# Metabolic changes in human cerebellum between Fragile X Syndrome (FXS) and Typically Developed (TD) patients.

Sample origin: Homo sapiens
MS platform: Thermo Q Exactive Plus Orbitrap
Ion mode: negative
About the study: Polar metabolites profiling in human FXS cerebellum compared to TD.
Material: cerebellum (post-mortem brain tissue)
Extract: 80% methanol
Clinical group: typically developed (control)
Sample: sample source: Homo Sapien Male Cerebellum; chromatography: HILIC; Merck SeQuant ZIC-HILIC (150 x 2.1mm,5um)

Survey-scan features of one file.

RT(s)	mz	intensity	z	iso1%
263	131.035	1.3e5	-	-
263	115.920	1.0e5	-	-
263	249.055	5.7e4	-	-
263	321.142	5.3e4	-	-
263	718.698	4.5e4	-	-
263	190.073	4.1e4	-	-
263	210.078	4.0e4	-	-
263	135.055	3.8e4	-	-
263	348.981	3.4e4	-	-
263	143.045	3.1e4	-	-
263	164.046	2.9e4	-	-
264	160.061	1.2e5	-	-
264	245.097	5.0e4	-	-
265	221.093	1.8e5	1	17
266	708.685	2.1e5	3	77
266	717.694	9.7e4	-	-
266	205.065	6.9e4	-	-
266	110.975	4.2e4	-	-
266	288.930	3.9e4	-	-
266	144.110	3.8e4	-	-
266	133.065	2.9e4	-	-
267	137.035	9.6e4	-	-
269	89.023	2.4e5	-	-
269	708.350	1.8e5	1	35
269	195.033	1.3e5	-	-
269	197.042	3.0e4	-	-
269	233.972	5.1e4	-	-
269	387.014	3.9e4	1	11
270	84.008	1.8e5	-	-
270	316.034	4.9e4	-	-
270	97.028	4.0e4	-	-
270	155.070	2.8e4	-	-
272	163.062	2.0e5	-	-
272	137.035	1.3e5	-	-
272	198.078	1.2e5	-	-
272	213.089	9.4e4	-	-
272	146.071	8.4e4	-	-
272	216.089	8.4e4	-	-
272	201.078	7.8e4	-	-
272	225.089	6.1e4	-	-
272	332.074	5.5e4	1	12
272	230.105	5.3e4	-	-
272	228.089	5.0e4	-	-
272	133.040	5.0e4	-	-
272	237.090	4.5e4	-	-
272	229.084	3.4e4	-	-
272	146.081	3.3e4	-	-
272	241.084	3.3e4	-	-
272	226.073	2.8e4	-	-
273	91.029	2.6e5	-	-
273	131.035	2.5e5	-	-
273	148.051	2.2e5	-	-
273	157.051	2.2e5	-	-
273	171.067	2.1e5	-	-
273	130.040	2.0e5	-	-
273	134.035	2.0e5	-	-
273	159.067	1.8e5	-	-
273	136.051	1.8e5	-	-
273	186.078	1.7e5	-	-
273	133.051	1.7e5	-	-
273	105.045	1.5e5	-	-
273	118.040	1.5e5	-	-
273	121.051	1.5e5	-	-
273	82.029	1.4e5	-	-
273	122.035	1.4e5	-	-
273	175.062	1.4e5	-	-
273	147.067	1.3e5	-	-
273	189.077	1.3e5	-	-
273	124.051	1.2e5	-	-
273	162.066	1.1e5	-	-
273	172.062	1.1e5	-	-
273	177.077	9.9e4	-	-
273	138.066	9.8e4	-	-
273	144.056	9.8e4	-	-
273	108.019	8.2e4	-	-
273	202.073	8.0e4	-	-
273	149.046	7.9e4	-	-
273	111.055	7.8e4	-	-
273	110.035	7.4e4	-	-
273	146.035	6.8e4	-	-
273	184.062	6.4e4	-	-
273	173.046	6.4e4	-	-
273	134.071	6.2e4	-	-
273	116.024	6.0e4	-	-
273	93.008	5.0e4	-	-
273	96.055	4.8e4	-	-
273	123.019	4.5e4	-	-
273	108.056	4.4e4	-	-
273	714.689	4.1e4	-	-
273	134.922	3.0e4	-	-
274	718.363	7.0e4	-	-
274	188.056	5.2e4	-	-
274	258.008	4.5e4	-	-
274	243.100	4.3e4	-	-
274	242.105	2.9e4	-	-
276	174.055	7.7e4	-	-
276	723.698	2.9e4	-	-
277	113.054	1.3e5	-	-
277	437.215	4.8e4	1	19
277	145.086	3.1e4	-	-
279	211.976	1.2e5	-	-
279	169.086	3.3e4	-	-
279	302.065	3.1e4	-	-
279	251.079	6.6e4	1	15
280	84.950	1.3e5	-	-
280	213.124	1.2e5	-	-
280	142.050	4.4e4	-	-
280	188.986	4.3e4	-	-
280	167.931	2.9e4	-	-
282	94.037	1.2e5	-	-
282	113.047	3.7e4	-	-
283	137.060	4.0e4	-	-
283	148.006	3.9e4	-	-
285	88.039	2.0e5	-	-
285	231.098	6.4e4	-	-
285	462.173	5.2e4	1	25
286	135.986	2.8e4	-	-
287	146.024	2.4e5	-	-
287	461.190	1.9e5	1	24
287	131.053	3.7e4	-	-
287	159.102	3.6e4	-	-
287	604.287	3.6e4	-	-
287	509.114	3.0e4	-	-
287	382.980	2.8e4	-	-
288	280.043	4.4e4	-	-
289	84.008	1.8e5	-	-
289	431.179	1.4e5	-	-
289	144.066	9.0e4	-	-
289	556.242	6.7e4	-	-
289	200.056	5.9e4	-	-
289	289.068	4.8e4	-	-
289	137.891	3.5e4	-	-
289	72.008	3.3e4	-	-
289	487.132	2.3e5	1	22
289	378.062	1.4e5	1	12
289	583.270	1.4e5	1	32
289	410.088	5.7e4	-	-
289	434.142	3.1e4	-	-
290	385.071	1.9e5	1	17
290	265.044	1.7e5	1	13
290	190.071	1.7e5	-	-
290	454.151	8.0e4	1	16
290	110.024	7.8e4	-	-
290	186.078	7.1e4	-	-
290	138.066	5.9e4	-	-
290	509.218	5.6e4	1	26
290	147.067	5.5e4	-	-
290	118.040	5.2e4	-	-
290	359.004	4.5e4	-	-
290	112.016	4.0e4	-	-
290	425.121	3.5e4	-	-
291	569.255	2.3e5	1	31
291	238.002	2.0e5	1	12
291	432.182	3.4e4	-	-
291	340.993	3.1e4	-	-
291	508.067	2.8e4	-	-
292	115.920	2.2e5	-	-
292	118.926	1.5e5	-	-
292	281.036	1.4e5	-	-
292	196.028	4.2e4	-	-
292	430.123	4.1e4	1	28
292	132.922	4.1e4	-	-
292	355.046	2.9e4	-	-
292	281.992	1.7e5	-	-
292	541.223	7.8e4	1	27
292	488.200	7.5e4	1	26
292	360.974	5.6e4	-	-
292	296.100	3.2e4	-	-
293	89.023	2.3e5	-	-
293	555.239	2.2e5	-	-
293	170.996	1.1e5	-	-
293	283.987	7.9e4	-	-
293	165.068	5.5e4	-	-
293	139.006	4.4e4	-	-
293	101.933	4.4e4	-	-
293	327.045	3.8e4	-	-
293	187.072	3.6e4	-	-
293	201.996	3.5e4	-	-
293	397.172	3.2e4	-	-
293	152.034	2.9e4	-	-
293	156.066	2.8e4	-	-
295	114.933	2.5e5	-	-
295	148.051	2.0e5	-	-
295	178.017	2.0e5	-	-
295	134.035	2.0e5	-	-
295	163.062	1.9e5	-	-
295	131.035	1.9e5	-	-
295	136.051	1.8e5	-	-
295	120.056	1.7e5	-	-
295	130.040	1.7e5	-	-
295	157.051	1.6e5	-	-
295	159.066	1.4e5	-	-
295	133.051	1.3e5	-	-
295	122.035	1.2e5	-	-
295	162.066	1.1e5	-	-
295	189.077	1.1e5	-	-
295	123.044	8.9e4	-	-
295	108.019	8.5e4	-	-
295	95.024	8.2e4	-	-
295	187.062	7.5e4	-	-
